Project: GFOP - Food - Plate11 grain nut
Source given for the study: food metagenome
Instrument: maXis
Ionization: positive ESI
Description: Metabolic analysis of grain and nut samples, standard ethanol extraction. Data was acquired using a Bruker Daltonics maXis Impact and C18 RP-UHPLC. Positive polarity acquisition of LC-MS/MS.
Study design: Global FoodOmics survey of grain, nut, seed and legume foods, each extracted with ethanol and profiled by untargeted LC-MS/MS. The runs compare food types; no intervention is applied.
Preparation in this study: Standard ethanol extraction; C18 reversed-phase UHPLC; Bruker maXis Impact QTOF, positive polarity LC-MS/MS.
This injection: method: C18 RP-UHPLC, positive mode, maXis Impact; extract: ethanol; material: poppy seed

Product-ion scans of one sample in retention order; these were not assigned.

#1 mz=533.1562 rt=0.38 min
big peaks: 191.0396; 200.0439; 281.0695
mid-size peaks: 182.0379; 209.0495; 261.0283; 272.0653; 279.0378; 321.0476; 362.0951; 399.0797; 441.0887
small peaks: 145.0455; 219.0190

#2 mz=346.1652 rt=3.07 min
big peaks: 328.1537
mid-size peaks: 329.1583
small peaks: 225.0840; 243.1011; 271.0955; 272.1068; 296.1317; 300.1619; 310.1424; 313.1296; 346.1657

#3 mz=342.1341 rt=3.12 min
big peaks: 176.0705; 342.1341
mid-size peaks: 165.0561; 177.0781; 263.0690
small peaks: 149.0598; 178.0799; 194.0804; 235.0759; 253.0849; 255.0649; 324.1210; 325.1248; 328.1556

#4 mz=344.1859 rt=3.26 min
big peaks: 137.0590; 344.1858
mid-size peaks: 143.0473; 151.0765; 175.0760; 299.1277
small peaks: 145.0670; 192.0996; 225.0878; 237.0901; 253.0888; 267.1036; 284.0980; 301.1466

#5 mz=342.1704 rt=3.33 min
big peaks: 265.0854; 297.1124
mid-size peaks: 237.0910; 266.0894; 282.0861; 298.1139; 342.1693
small peaks: 191.0851; 209.0938; 219.0786; 222.0665; 233.0605; 238.0900; 299.1283

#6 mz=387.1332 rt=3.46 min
big peaks: 231.0544; 249.0645
mid-size peaks: 213.0432
small peaks: 140.0695; 195.0335; 232.0591; 250.0669; 387.1342

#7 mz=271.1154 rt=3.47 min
big peaks: 215.1278
mid-size peaks: 271.1153
small peaks: 125.0955; 211.0060; 229.0125; 231.0527; 247.0266

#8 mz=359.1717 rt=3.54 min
big peaks: 217.0747; 235.0848
mid-size peaks: 137.0601; 199.0641
small peaks: 151.0766; 174.0669; 181.0537; 189.0932; 218.0786; 233.0695; 236.0943; 313.1405

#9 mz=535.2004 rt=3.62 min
big peaks: 373.1470
mid-size peaks: 355.1356; 374.1501; 535.1976
small peaks: 203.0499

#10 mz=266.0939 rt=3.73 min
big peaks: 236.0471; 251.0700
small peaks: 205.0656; 209.0969; 222.0666; 223.0746; 237.0527; 252.0732; 266.0948

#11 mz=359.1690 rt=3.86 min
big peaks: 359.1687
mid-size peaks: 287.0785
small peaks: 243.0905; 261.0716; 261.0935; 269.0689

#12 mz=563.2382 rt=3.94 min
big peaks: 319.1067
mid-size peaks: 263.0802; 301.0962
small peaks: 245.0704; 302.1003; 320.1099; 563.2385

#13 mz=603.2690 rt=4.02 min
big peaks: 415.1641
mid-size peaks: 245.0697; 263.0801; 416.1674
small peaks: 227.0587; 264.0836; 417.1681; 433.1743

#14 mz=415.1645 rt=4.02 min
big peaks: 245.0695; 263.0800
mid-size peaks: 227.0591
small peaks: 189.0434; 209.0484; 246.0726; 264.0830; 281.0898; 415.1633

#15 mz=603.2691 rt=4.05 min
big peaks: 263.0802; 415.1643
mid-size peaks: 245.0698; 416.1676
small peaks: 227.0595; 264.0839; 433.1754

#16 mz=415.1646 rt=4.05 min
big peaks: 245.0697; 263.0803
mid-size peaks: 227.0594
small peaks: 189.0439; 209.0487; 246.0728; 264.0835; 281.0899; 415.1644

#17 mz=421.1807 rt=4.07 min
big peaks: 233.0752; 383.1637
mid-size peaks: 249.0634; 251.0887
small peaks: 125.0951; 215.0665; 234.0801; 249.0935; 267.0734; 337.1613; 355.1722; 357.1878; 384.1688; 401.1756

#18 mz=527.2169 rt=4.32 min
big peaks: 301.0966
mid-size peaks: 283.0851; 319.1064
small peaks: 283.1522; 302.0997; 320.1101; 527.2150

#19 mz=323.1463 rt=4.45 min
big peaks: 323.1462
mid-size peaks: 288.1959; 306.2076
small peaks: 122.0601; 136.0778; 149.0780; 176.1062; 179.1272; 204.1381; 260.2049; 304.1886; 307.2105

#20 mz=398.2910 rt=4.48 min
big peaks: 398.2895
small peaks: 70.0667; 112.0762; 194.1535; 196.1721; 225.1100; 248.1625; 259.0848; 268.1924; 277.0940; 284.1873; 380.2755

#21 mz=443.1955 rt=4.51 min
big peaks: 259.0853; 277.0961
mid-size peaks: 241.0750
small peaks: 203.0568; 203.1253; 223.0641; 260.0895; 278.0979; 295.1087; 441.2462; 443.1940

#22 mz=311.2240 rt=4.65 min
big peaks: 292.2275
mid-size peaks: 293.2303
small peaks: 95.0869; 145.1019; 192.1380; 210.1462; 264.1947; 264.2354; 265.2392; 271.0931; 283.0882; 291.2175

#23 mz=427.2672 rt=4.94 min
big peaks: 427.2663
mid-size peaks: 425.2471
small peaks: 118.0839; 231.0540; 245.0714; 249.0624; 283.0825; 301.0967; 335.2175

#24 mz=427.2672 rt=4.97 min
big peaks: 427.2673
small peaks: 369.1900; 425.2477

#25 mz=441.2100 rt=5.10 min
big peaks: 441.2106
small peaks: 125.0943; 130.0888; 171.1000; 197.0786; 211.0932; 231.1218; 245.1360; 267.1184; 323.1429; 351.1838; 369.2012; 438.2440; 439.2048

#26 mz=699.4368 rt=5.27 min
big peaks: 369.1951; 387.2065
mid-size peaks: 353.2313; 367.2057; 370.2004; 388.2102
small peaks: 351.2124; 354.2366; 355.2361; 368.2120; 371.2008; 385.1885; 389.2111; 699.4301

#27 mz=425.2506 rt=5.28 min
big peaks: 425.2509
mid-size peaks: 423.2360
small peaks: 125.0934; 140.0703; 155.1067; 209.1242; 245.0485; 263.0854; 269.1319; 351.1922; 369.2014

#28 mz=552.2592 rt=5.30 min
big peaks: 253.0859
mid-size peaks: 225.0914; 552.2582
small peaks: 184.0730; 193.0631; 207.0788; 210.0676; 222.0669; 223.0761; 226.0940; 235.0765; 254.0905; 300.1771

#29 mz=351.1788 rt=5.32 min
big peaks: 351.1786
small peaks: 95.0885; 123.0792; 179.0901; 236.1987; 305.1267; 333.1709; 334.2023; 349.1903

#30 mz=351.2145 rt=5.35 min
big peaks: 351.2139
small peaks: 239.0867; 254.1682; 287.1113; 307.2328; 349.1642; 349.2025
